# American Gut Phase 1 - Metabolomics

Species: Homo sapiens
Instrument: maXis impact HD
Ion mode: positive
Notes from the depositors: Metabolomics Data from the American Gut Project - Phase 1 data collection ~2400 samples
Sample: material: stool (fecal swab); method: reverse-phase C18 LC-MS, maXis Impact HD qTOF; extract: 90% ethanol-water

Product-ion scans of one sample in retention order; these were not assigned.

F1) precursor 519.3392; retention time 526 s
[81.073, 0.12]
[85.099, 0.08]
[109.103, 0.11]
[140.102, 0.07]
[161.061, 0.10]
[165.065, 0.09]
[174.092, 0.07]
[195.129, 0.10]
[207.059, 0.10]
[220.029, 0.07]
[227.199, 0.17]
[237.156, 0.07]
[243.142, 0.10]
[251.086, 0.08]
[273.042, 0.09]
[281.049, 0.15]
[287.173, 0.14]
[298.343, 0.07]
[318.238, 0.09]
[324.279, 0.07]
[331.193, 0.11]
[353.181, 0.07]
[366.145, 0.11]
[406.308, 0.07]
[419.363, 0.07]
[438.242, 0.10]
[441.800, 0.09]
[469.379, 0.07]
[473.277, 0.09]
[473.402, 0.07]
[495.236, 0.07]
[503.321, 0.10]
[516.392, 0.10]
[517.362, 0.19]
[517.453, 0.08]
[519.339, 1.00]

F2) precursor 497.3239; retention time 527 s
[82.021, 0.12]
[83.086, 0.08]
[98.984, 0.43]
[109.093, 0.11]
[125.131, 0.10]
[139.018, 0.09]
[145.099, 0.10]
[155.016, 0.10]
[157.018, 0.12]
[185.110, 0.08]
[222.103, 0.10]
[230.213, 0.10]
[231.111, 0.10]
[239.240, 0.12]
[241.157, 0.09]
[265.157, 0.10]
[265.178, 0.12]
[267.159, 0.10]
[277.093, 0.12]
[278.097, 0.11]
[287.171, 0.11]
[321.123, 0.09]
[332.205, 0.12]
[352.703, 0.14]
[356.726, 0.09]
[361.110, 0.16]
[391.224, 0.10]
[456.166, 0.09]
[457.328, 0.10]
[461.317, 0.09]
[476.404, 0.10]
[494.377, 0.15]
[494.566, 0.56]
[495.272, 0.09]
[495.556, 0.12]
[497.325, 1.00]

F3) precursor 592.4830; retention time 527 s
[97.061, 0.12]
[115.112, 0.13]
[117.051, 0.20]
[117.091, 0.44]
[135.098, 0.11]
[144.048, 0.11]
[145.128, 0.14]
[166.128, 0.11]
[171.136, 0.31]
[173.148, 0.18]
[175.133, 0.74]
[176.134, 0.25]
[190.902, 0.12]
[199.169, 0.86]
[227.202, 0.73]
[233.160, 0.14]
[233.173, 0.16]
[247.012, 0.12]
[255.231, 1.00]
[256.231, 0.16]
[286.089, 0.11]
[295.229, 0.11]
[309.329, 0.18]
[310.313, 0.78]
[311.308, 0.17]
[314.882, 0.11]
[348.256, 0.24]
[366.225, 0.17]
[366.268, 0.30]
[393.307, 0.15]
[433.298, 0.22]
[559.488, 0.13]
[575.461, 0.22]
[589.381, 0.29]
[589.432, 0.26]
[589.505, 0.14]

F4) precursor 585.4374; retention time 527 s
[78.064, 0.05]
[81.033, 0.09]
[89.060, 0.05]
[117.089, 0.09]
[137.094, 0.07]
[159.090, 0.05]
[163.047, 0.06]
[173.150, 0.13]
[175.134, 0.05]
[206.924, 0.05]
[227.202, 0.08]
[251.192, 0.07]
[255.163, 0.05]
[272.201, 0.06]
[285.952, 0.05]
[289.948, 0.05]
[294.253, 0.05]
[304.232, 0.06]
[319.279, 0.05]
[332.232, 0.07]
[337.271, 0.05]
[430.311, 0.05]
[438.373, 0.06]
[455.993, 0.05]
[475.992, 0.06]
[507.930, 0.05]
[525.435, 0.06]
[526.287, 0.06]
[528.484, 0.05]
[536.305, 0.06]
[558.009, 0.17]
[582.360, 0.06]
[582.421, 0.06]
[583.401, 0.14]
[583.538, 0.08]
[585.437, 1.00]

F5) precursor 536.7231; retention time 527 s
[81.032, 0.15]
[99.073, 0.11]
[104.917, 0.15]
[117.092, 0.82]
[118.091, 0.12]
[118.924, 0.13]
[139.068, 0.10]
[142.029, 0.10]
[157.101, 0.13]
[158.056, 0.10]
[177.117, 0.13]
[186.125, 0.11]
[198.908, 0.16]
[215.143, 0.14]
[215.164, 0.12]
[227.209, 0.27]
[229.164, 0.10]
[233.172, 0.15]
[233.225, 0.10]
[254.255, 0.09]
[281.298, 0.40]
[282.283, 1.00]
[283.288, 0.37]
[291.219, 0.12]
[297.246, 0.13]
[299.310, 0.18]
[300.315, 0.12]
[311.292, 0.24]
[357.231, 0.10]
[360.224, 0.10]
[394.759, 0.14]
[431.268, 0.10]
[481.358, 0.16]
[484.467, 0.11]
[491.439, 0.12]
[501.390, 0.09]

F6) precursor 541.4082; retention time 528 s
[83.085, 0.08]
[87.047, 0.12]
[99.080, 0.07]
[130.111, 0.08]
[138.982, 0.06]
[175.137, 0.07]
[181.162, 0.06]
[211.147, 0.07]
[214.904, 0.06]
[215.109, 0.07]
[227.111, 0.07]
[234.153, 0.07]
[273.254, 0.07]
[282.296, 0.06]
[283.287, 0.11]
[284.258, 0.06]
[299.321, 0.11]
[357.262, 0.06]
[376.241, 0.07]
[380.243, 0.09]
[381.806, 0.07]
[390.270, 0.09]
[392.215, 0.10]
[409.266, 0.06]
[417.984, 0.10]
[435.277, 0.07]
[464.299, 0.06]
[483.311, 0.07]
[527.312, 0.07]
[533.339, 0.10]
[538.423, 0.07]
[538.538, 0.07]
[539.349, 0.06]
[539.388, 0.08]
[539.490, 0.08]
[541.416, 1.00]

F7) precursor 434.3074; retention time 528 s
[98.984, 1.00]
[116.996, 0.12]
[164.987, 0.12]
[165.985, 0.03]
[179.002, 0.26]
[180.001, 0.04]
[180.980, 0.13]
[182.981, 0.07]
[194.995, 0.23]
[196.975, 0.13]
[197.013, 0.28]
[198.008, 0.04]
[198.992, 0.23]
[199.993, 0.03]
[200.991, 0.06]
[210.992, 0.15]
[213.008, 0.27]
[214.005, 0.06]
[214.993, 0.07]
[216.029, 0.04]
[217.000, 0.05]
[221.055, 0.04]
[223.039, 0.03]
[229.004, 0.29]
[229.993, 0.05]
[232.990, 0.04]
[247.014, 0.07]
[249.075, 0.06]
[263.097, 0.03]
[267.090, 0.06]
[267.175, 0.05]
[281.102, 0.06]
[283.257, 0.04]
[297.094, 0.04]
[384.321, 0.03]
[434.304, 0.32]

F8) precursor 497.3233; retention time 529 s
[81.065, 0.09]
[98.984, 0.26]
[121.013, 0.13]
[127.078, 0.10]
[134.953, 0.09]
[137.009, 0.21]
[145.092, 0.08]
[153.000, 0.19]
[174.076, 0.10]
[189.045, 0.09]
[201.183, 0.09]
[217.945, 0.09]
[218.097, 0.10]
[227.200, 0.15]
[243.140, 0.11]
[265.155, 0.09]
[277.099, 0.30]
[287.172, 0.16]
[309.086, 0.13]
[309.183, 0.09]
[316.326, 0.09]
[316.719, 0.09]
[321.121, 0.16]
[327.294, 0.10]
[329.219, 0.10]
[332.207, 0.15]
[340.195, 0.12]
[340.734, 0.09]
[348.328, 0.16]
[358.110, 0.09]
[437.237, 0.11]
[475.392, 0.54]
[494.557, 0.16]
[495.296, 0.09]
[495.562, 0.19]
[497.321, 1.00]

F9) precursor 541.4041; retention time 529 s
[87.042, 0.12]
[95.084, 0.07]
[96.044, 0.06]
[142.032, 0.13]
[188.118, 0.06]
[193.090, 0.07]
[206.845, 0.10]
[207.220, 0.06]
[227.197, 0.06]
[232.126, 0.07]
[233.119, 0.06]
[251.079, 0.05]
[261.224, 0.08]
[267.154, 0.06]
[268.267, 0.06]
[275.128, 0.05]
[282.245, 0.06]
[282.281, 0.07]
[283.242, 0.06]
[283.278, 0.11]
[299.304, 0.10]
[300.307, 0.06]
[313.208, 0.06]
[322.707, 0.06]
[373.096, 0.08]
[376.238, 0.10]
[428.298, 0.07]
[505.338, 0.06]
[509.249, 0.08]
[523.477, 0.10]
[538.394, 0.11]
[538.466, 0.06]
[538.544, 0.09]
[539.369, 0.07]
[539.412, 0.11]
[541.409, 1.00]

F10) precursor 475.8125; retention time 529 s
[98.942, 0.12]
[98.985, 1.00]
[121.011, 0.15]
[131.083, 0.15]
[133.090, 0.20]
[137.008, 0.18]
[137.095, 0.14]
[143.021, 0.13]
[160.890, 0.14]
[194.995, 0.12]
[206.132, 0.13]
[207.051, 0.25]
[225.064, 0.12]
[227.199, 0.44]
[232.996, 0.13]
[234.003, 0.13]
[242.182, 0.13]
[249.060, 0.16]
[251.081, 0.20]
[265.155, 0.12]
[277.096, 0.23]
[287.168, 0.15]
[294.253, 0.12]
[321.133, 0.15]
[321.219, 0.12]
[326.174, 0.16]
[407.258, 0.15]
[433.303, 0.19]
[434.493, 0.15]
[435.297, 0.27]
[439.994, 0.16]
[449.235, 0.12]
[459.282, 0.17]
[460.512, 0.12]
[473.303, 0.55]
[474.311, 0.12]

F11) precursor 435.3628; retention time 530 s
[98.985, 1.00]
[116.992, 0.06]
[164.983, 0.02]
[179.003, 0.02]
[180.001, 0.04]
[180.979, 0.08]
[194.998, 0.14]
[196.975, 0.07]
[197.012, 0.14]
[198.992, 0.07]
[210.994, 0.07]
[213.007, 0.17]
[214.983, 0.08]
[229.001, 0.07]
[265.160, 0.02]
[267.168, 0.03]
[268.089, 0.02]
[281.108, 0.04]
[284.086, 0.02]
[304.097, 0.02]
[351.195, 0.02]
[433.299, 0.35]
[435.365, 0.02]

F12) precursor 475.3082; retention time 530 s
[98.985, 0.35]
[118.921, 0.08]
[118.997, 0.06]
[139.023, 0.05]
[152.061, 0.05]
[153.008, 0.14]
[154.007, 0.06]
[160.028, 0.06]
[161.055, 0.08]
[171.015, 0.12]
[174.070, 0.06]
[183.083, 0.06]
[187.079, 0.07]
[189.042, 0.14]
[194.999, 0.07]
[199.825, 0.06]
[215.056, 0.06]
[227.205, 0.24]
[251.080, 0.08]
[265.161, 0.07]
[267.167, 0.06]
[275.155, 0.06]
[291.799, 0.06]
[293.153, 0.05]
[295.224, 0.05]
[352.025, 0.07]
[363.175, 0.06]
[365.176, 0.09]
[405.204, 0.05]
[407.238, 0.07]
[433.294, 0.10]
[434.303, 0.14]
[454.201, 0.06]
[472.331, 0.06]
[473.303, 0.18]
[475.315, 1.00]
